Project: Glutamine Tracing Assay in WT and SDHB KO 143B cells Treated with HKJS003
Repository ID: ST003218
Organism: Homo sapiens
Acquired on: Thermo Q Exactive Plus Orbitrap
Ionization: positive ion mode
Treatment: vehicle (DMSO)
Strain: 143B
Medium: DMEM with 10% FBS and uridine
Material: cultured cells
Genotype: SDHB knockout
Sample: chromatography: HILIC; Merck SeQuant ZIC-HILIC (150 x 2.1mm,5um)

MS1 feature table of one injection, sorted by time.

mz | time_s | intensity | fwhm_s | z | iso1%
420.293 | 116 | 3.0e5 | 9 | 1 | 30
460.294 | 116 | 2.9e5 | 9 | - | -
336.311 | 116 | 2.2e5 | 16 | - | -
488.326 | 116 | 1.9e5 | 9 | - | -
605.551 | 116 | 1.9e5 | 7 | - | -
416.268 | 116 | 1.9e5 | 9 | - | -
776.554 | 116 | 1.8e5 | 9 | 1 | 60
575.504 | 116 | 1.6e5 | 9 | - | -
319.284 | 116 | 1.3e5 | 16 | - | -
444.299 | 116 | 1.3e5 | 7 | - | -
734.498 | 116 | 1.3e5 | 9 | - | -
601.520 | 116 | 1.3e5 | 4 | - | -
599.504 | 116 | 1.2e5 | 6 | - | -
876.559 | 116 | 1.2e5 | 6 | - | -
532.352 | 116 | 1.0e5 | 7 | - | -
774.542 | 116 | 9.0e4 | 6 | - | -
549.488 | 116 | 8.4e4 | 6 | - | -
400.244 | 116 | 7.4e4 | 10 | - | -
748.527 | 117 | 5.2e5 | 9 | 1 | 56
768.553 | 117 | 4.9e5 | 13 | 1 | 52
750.542 | 117 | 4.8e5 | 10 | 1 | 56
531.408 | 117 | 2.8e5 | 9 | 1 | 29
380.337 | 117 | 2.3e5 | 16 | - | -
504.320 | 117 | 2.1e5 | 7 | - | -
532.440 | 117 | 2.0e5 | 9 | - | -
87.510 | 117 | 1.8e5 | 20 | - | -
722.511 | 117 | 1.7e5 | 11 | 1 | 51
84.619 | 117 | 1.7e5 | 27 | - | -
538.520 | 117 | 1.7e5 | 13 | - | -
536.504 | 117 | 1.7e5 | 6 | - | -
760.514 | 117 | 1.7e5 | 10 | - | -
878.571 | 117 | 1.4e5 | 13 | 1 | 56
118.065 | 117 | 9.8e4 | 24 | - | -
515.413 | 117 | 9.0e4 | 6 | - | -
548.347 | 117 | 8.1e4 | 7 | - | -
73.717 | 117 | 6.4e4 | 6 | - | -
113.133 | 118 | 3.5e5 | 9 | - | -
752.558 | 118 | 3.4e5 | 13 | 1 | 32
84.396 | 118 | 2.5e5 | 6 | - | -
794.568 | 118 | 2.5e5 | 11 | 1 | 59
792.554 | 118 | 2.4e5 | 9 | 1 | 58
740.522 | 118 | 2.4e5 | 11 | 1 | 53
882.601 | 118 | 2.3e5 | 10 | 1 | 40
742.538 | 118 | 2.0e5 | 11 | 1 | 44
352.231 | 118 | 1.8e5 | 10 | - | -
330.246 | 118 | 1.8e5 | 7 | - | -
852.557 | 118 | 1.3e5 | 10 | - | -
429.373 | 118 | 1.2e5 | 7 | - | -
791.541 | 118 | 1.0e5 | 9 | - | -
816.587 | 118 | 9.0e4 | 9 | - | -
193.159 | 118 | 7.7e4 | 14 | - | -
818.605 | 120 | 5.4e5 | 14 | 1 | 60
822.636 | 120 | 4.2e5 | 23 | 1 | 51
858.599 | 120 | 4.0e5 | 10 | 1 | 40
431.384 | 120 | 4.0e5 | 10 | 1 | 28
167.034 | 120 | 4.0e5 | 9 | - | -
778.538 | 120 | 3.7e5 | 11 | 1 | 40
770.568 | 120 | 3.6e5 | 14 | - | -
81.506 | 120 | 3.6e5 | 6 | - | -
87.176 | 120 | 3.2e5 | 9 | - | -
121.029 | 120 | 3.2e5 | 9 | - | -
860.616 | 120 | 3.1e5 | 11 | 1 | 47
71.086 | 120 | 3.0e5 | 9 | - | -
452.395 | 120 | 2.7e5 | 13 | - | -
89.842 | 120 | 2.7e5 | 14 | - | -
716.523 | 120 | 2.6e5 | 11 | 1 | 47
82.956 | 120 | 2.6e5 | 6 | - | -
862.631 | 120 | 2.2e5 | 13 | 1 | 42
526.431 | 120 | 2.1e5 | 16 | - | -
208.170 | 120 | 1.9e5 | 7 | - | -
468.390 | 120 | 1.8e5 | 17 | - | -
466.410 | 120 | 1.7e5 | 10 | - | -
554.176 | 120 | 1.7e5 | 11 | - | -
839.633 | 120 | 1.7e5 | 19 | - | -
191.143 | 120 | 1.6e5 | 13 | - | -
163.148 | 120 | 1.6e5 | 10 | - | -
87.287 | 120 | 1.6e5 | 17 | - | -
420.332 | 120 | 1.6e5 | 11 | - | -
371.101 | 120 | 1.5e5 | 9 | - | -
512.416 | 120 | 1.5e5 | 16 | - | -
628.195 | 120 | 1.5e5 | 9 | - | -
89.618 | 120 | 1.5e5 | 6 | - | -
90.066 | 120 | 1.4e5 | 16 | - | -
799.603 | 120 | 1.4e5 | 19 | - | -
778.577 | 120 | 1.4e5 | 11 | - | -
820.583 | 120 | 1.4e5 | 11 | - | -
828.554 | 120 | 1.3e5 | 10 | - | -
369.352 | 120 | 1.3e5 | 16 | - | -
598.489 | 120 | 1.2e5 | 10 | - | -
702.541 | 120 | 1.2e5 | 10 | - | -
822.598 | 120 | 1.2e5 | 20 | - | -
89.954 | 120 | 1.1e5 | 13 | - | -
363.310 | 120 | 1.1e5 | 19 | - | -
378.358 | 120 | 1.1e5 | 11 | - | -
261.149 | 120 | 1.0e5 | 7 | - | -
690.508 | 120 | 1.0e5 | 9 | - | -
88.289 | 120 | 9.7e4 | 9 | - | -
764.559 | 120 | 9.7e4 | 9 | - | -
511.303 | 120 | 9.5e4 | 9 | - | -
87.063 | 120 | 9.5e4 | 11 | - | -
92.733 | 120 | 8.8e4 | 7 | - | -
89.730 | 120 | 8.3e4 | 6 | - | -
600.469 | 120 | 7.6e4 | 13 | - | -
88.065 | 120 | 7.1e4 | 7 | - | -
90.178 | 120 | 5.8e4 | 9 | - | -
754.538 | 121 | 5.1e5 | 14 | 1 | 40
536.166 | 121 | 5.0e5 | 19 | 1 | 53
244.191 | 121 | 4.9e5 | 9 | - | -
209.154 | 121 | 3.6e5 | 9 | - | -
482.405 | 121 | 2.7e5 | 10 | - | -
338.342 | 121 | 2.6e5 | 11 | - | -
796.583 | 121 | 2.6e5 | 13 | 1 | 50
79.841 | 121 | 2.6e5 | 7 | - | -
424.363 | 121 | 2.5e5 | 16 | - | -
496.421 | 121 | 2.2e5 | 11 | - | -
86.952 | 121 | 1.9e5 | 13 | - | -
584.473 | 121 | 1.9e5 | 10 | - | -
84.507 | 121 | 1.6e5 | 26 | - | -
91.055 | 121 | 1.5e5 | 29 | - | -
510.437 | 121 | 1.5e5 | 10 | - | -
800.578 | 121 | 1.4e5 | 10 | 1 | 51
554.463 | 121 | 1.4e5 | 10 | - | -
422.384 | 121 | 1.3e5 | 10 | - | -
198.185 | 121 | 1.3e5 | 14 | - | -
81.170 | 121 | 1.3e5 | 7 | - | -
658.510 | 121 | 1.2e5 | 23 | - | -
732.486 | 121 | 1.1e5 | 16 | - | -
452.337 | 121 | 1.1e5 | 7 | - | -
628.500 | 121 | 1.1e5 | 10 | - | -
109.102 | 121 | 1.0e5 | 36 | - | -
347.316 | 121 | 8.0e4 | 9 | - | -
223.064 | 121 | 7.2e4 | 7 | - | -
81.393 | 123 | 2.5e5 | 19 | - | -
84.284 | 123 | 2.1e5 | 16 | - | -
728.522 | 123 | 2.1e5 | 11 | - | -
421.317 | 123 | 2.0e5 | 9 | - | -
692.523 | 123 | 1.8e5 | 19 | 1 | 35
407.279 | 123 | 1.7e5 | 9 | - | -
81.617 | 123 | 1.6e5 | 14 | - | -
540.447 | 123 | 1.4e5 | 13 | - | -
173.133 | 123 | 1.3e5 | 7 | - | -
95.086 | 123 | 1.2e5 | 33 | - | -
81.070 | 123 | 1.1e5 | 11 | - | -
740.558 | 123 | 1.0e5 | 17 | - | -
377.326 | 123 | 7.2e4 | 17 | - | -
354.091 | 124 | 5.7e5 | 11 | 1 | 21
690.542 | 124 | 5.5e5 | 17 | 1 | 39
610.185 | 124 | 5.2e5 | 21 | 1 | 55
81.506 | 124 | 4.7e5 | 14 | - | -
84.397 | 124 | 4.4e5 | 13 | - | -
720.551 | 124 | 3.4e5 | 16 | - | -
408.368 | 124 | 3.1e5 | 16 | 1 | 25
87.398 | 124 | 2.9e5 | 6 | - | -
776.581 | 124 | 2.9e5 | 13 | 1 | 71
391.341 | 124 | 2.7e5 | 10 | - | -
84.732 | 124 | 2.4e5 | 16 | - | -
771.572 | 124 | 2.2e5 | 14 | - | -
710.551 | 124 | 2.1e5 | 19 | - | -
372.243 | 124 | 1.9e5 | 10 | - | -
82.732 | 124 | 1.8e5 | 11 | - | -
304.175 | 124 | 1.8e5 | 7 | - | -
826.594 | 124 | 1.6e5 | 13 | - | -
782.602 | 124 | 1.4e5 | 19 | - | -
352.321 | 124 | 1.4e5 | 9 | - | -
758.641 | 124 | 1.4e5 | 10 | - | -
702.507 | 124 | 1.3e5 | 9 | - | -
756.589 | 124 | 1.3e5 | 30 | - | -
87.622 | 124 | 1.3e5 | 19 | - | -
78.280 | 124 | 1.3e5 | 11 | - | -
556.442 | 124 | 1.1e5 | 14 | - | -
798.562 | 124 | 1.1e5 | 7 | - | -
436.400 | 124 | 1.1e5 | 19 | - | -
85.842 | 124 | 9.3e4 | 16 | - | -
190.144 | 124 | 7.3e4 | 24 | - | -
84.843 | 124 | 6.9e4 | 14 | - | -
800.615 | 126 | 4.1e5 | 24 | - | -
738.576 | 126 | 2.9e5 | 17 | 1 | 39
798.598 | 126 | 2.3e5 | 20 | - | -
816.640 | 126 | 2.2e5 | 32 | - | -
79.953 | 126 | 1.5e5 | 14 | - | -
326.305 | 126 | 1.5e5 | 10 | - | -
390.254 | 126 | 1.4e5 | 9 | - | -
824.579 | 126 | 1.3e5 | 14 | - | -
78.504 | 126 | 1.2e5 | 13 | - | -
453.300 | 126 | 1.1e5 | 7 | - | -
85.846 | 126 | 1.1e5 | 26 | - | -
662.511 | 126 | 1.0e5 | 13 | - | -
82.952 | 126 | 1.0e5 | 17 | - | -
291.253 | 126 | 9.3e4 | 9 | - | -
802.593 | 126 | 8.9e4 | 9 | - | -
688.525 | 126 | 8.9e4 | 9 | - | -
82.843 | 126 | 8.7e4 | 19 | - | -
294.228 | 126 | 8.4e4 | 7 | - | -
343.227 | 127 | 3.1e5 | 11 | - | -
246.152 | 127 | 2.8e5 | 9 | - | -
171.138 | 127 | 2.2e5 | 11 | - | -
387.180 | 127 | 1.6e5 | 7 | - | -
650.439 | 127 | 1.5e5 | 14 | - | -
313.216 | 127 | 1.5e5 | 9 | - | -
432.238 | 127 | 1.4e5 | 9 | - | -
